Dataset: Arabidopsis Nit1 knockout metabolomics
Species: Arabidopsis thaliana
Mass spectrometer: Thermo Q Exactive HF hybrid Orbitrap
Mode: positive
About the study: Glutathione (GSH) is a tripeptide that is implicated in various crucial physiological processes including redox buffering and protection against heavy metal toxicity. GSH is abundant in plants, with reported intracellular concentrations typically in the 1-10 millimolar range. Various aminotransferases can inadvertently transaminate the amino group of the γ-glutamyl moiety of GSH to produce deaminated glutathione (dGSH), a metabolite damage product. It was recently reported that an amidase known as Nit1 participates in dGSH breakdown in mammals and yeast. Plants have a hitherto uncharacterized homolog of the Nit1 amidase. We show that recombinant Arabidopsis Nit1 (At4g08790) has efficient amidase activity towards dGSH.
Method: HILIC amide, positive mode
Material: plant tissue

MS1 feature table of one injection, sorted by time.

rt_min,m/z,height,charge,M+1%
0.99,376.306,8.2e5,-,-
1.00,73.065,1.2e6,-,-
1.00,337.199,1.2e6,1,16
1.00,225.149,1.0e6,1,12
1.00,422.374,1.0e6,-,-
1.00,197.117,8.9e5,-,-
1.00,146.064,2.9e6,-,-
1.00,305.096,2.0e6,-,-
1.01,163.133,7.2e6,-,-
1.01,131.107,5.1e6,1,7
1.01,73.065,4.0e6,1,5
1.01,258.134,2.4e6,-,-
1.01,291.080,2.3e6,1,13
1.01,225.978,1.3e6,-,-
1.01,201.066,1.3e6,1,14
1.01,116.053,1.2e6,-,-
1.01,256.227,8.5e5,-,-
1.02,201.048,2.1e6,-,-
1.02,248.114,1.5e6,-,-
1.02,247.154,1.2e6,-,-
1.02,149.060,9.5e5,-,-
1.02,109.101,9.2e5,-,-
1.02,264.181,8.2e5,-,-
1.03,180.160,5.6e6,1,9
1.03,184.133,1.1e6,-,-
1.03,225.196,8.6e5,-,-
1.03,279.156,5.4e6,1,14
1.03,272.054,3.7e6,1,11
1.03,170.100,3.2e6,-,-
1.03,256.080,3.0e6,1,14
1.03,250.178,1.0e6,-,-
1.03,266.152,1.0e6,-,-
1.03,238.090,8.7e5,-,-
1.03,211.170,8.0e5,-,-
1.04,239.128,3.6e6,1,12
1.04,273.124,3.5e6,1,13
1.04,107.070,2.5e6,-,-
1.04,256.154,2.2e6,1,13
1.04,118.065,1.9e6,-,-
1.04,279.094,1.3e6,-,-
1.05,214.180,4.5e6,1,12
1.05,453.174,3.9e6,1,28
1.05,160.076,2.8e6,1,13
1.05,265.141,2.0e6,-,-
1.05,156.084,1.5e6,-,-
1.05,439.158,1.3e6,-,-
1.05,146.060,1.2e6,-,-
1.05,297.064,9.5e5,-,-
1.06,166.144,4.5e6,1,8
1.06,183.102,1.5e6,-,-
1.06,216.142,1.5e6,-,-
1.06,89.060,1.3e6,-,-
1.06,218.139,9.9e5,-,-
1.06,258.039,8.6e5,-,-
1.06,242.065,8.4e5,-,-
1.06,200.165,1.7e6,-,-
1.06,176.071,1.2e6,-,-
1.06,243.995,1.0e6,-,-
1.07,128.107,1.4e6,-,-
1.07,142.123,1.3e6,-,-
1.07,173.165,9.0e5,-,-
1.08,224.108,5.6e6,1,11
1.08,247.184,5.3e6,-,-
1.08,138.128,3.8e6,-,-
1.08,309.227,2.1e6,-,-
1.08,172.097,1.2e6,1,19
1.08,326.254,1.2e6,-,-
1.08,92.037,9.7e5,-,-
1.08,327.265,8.2e5,-,-
1.09,240.082,5.0e6,1,9
1.09,193.051,2.7e6,-,-
1.09,237.109,1.8e6,-,-
1.09,133.068,1.7e6,-,-
1.09,230.007,9.6e5,-,-
1.10,369.080,2.3e6,-,-
1.10,135.102,1.5e6,-,-
1.11,118.069,4.5e6,-,-
1.11,223.094,3.5e6,-,-
1.11,226.067,2.4e6,-,-
1.11,115.037,1.9e6,-,-
1.11,182.027,1.6e6,-,-
1.11,111.092,1.5e6,-,-
1.11,205.098,1.2e6,-,-
1.11,115.034,9.0e5,-,-
1.11,71.990,7.1e6,-,-
1.11,200.018,3.6e6,-,-
1.11,210.093,3.0e6,-,-
1.11,98.060,3.0e6,-,-
1.11,130.065,2.7e6,-,-
1.11,215.992,2.4e6,-,-
1.11,124.112,1.7e6,-,-
1.11,233.169,1.1e6,-,-
1.11,63.998,1.1e6,-,-
1.11,195.062,9.2e5,-,-
1.11,189.110,9.1e5,-,-
1.11,180.956,8.8e5,-,-
1.12,164.020,7.0e6,-,-
1.12,607.292,2.6e6,1,42
1.13,118.032,5.1e6,-,-
1.13,172.133,1.8e6,1,10
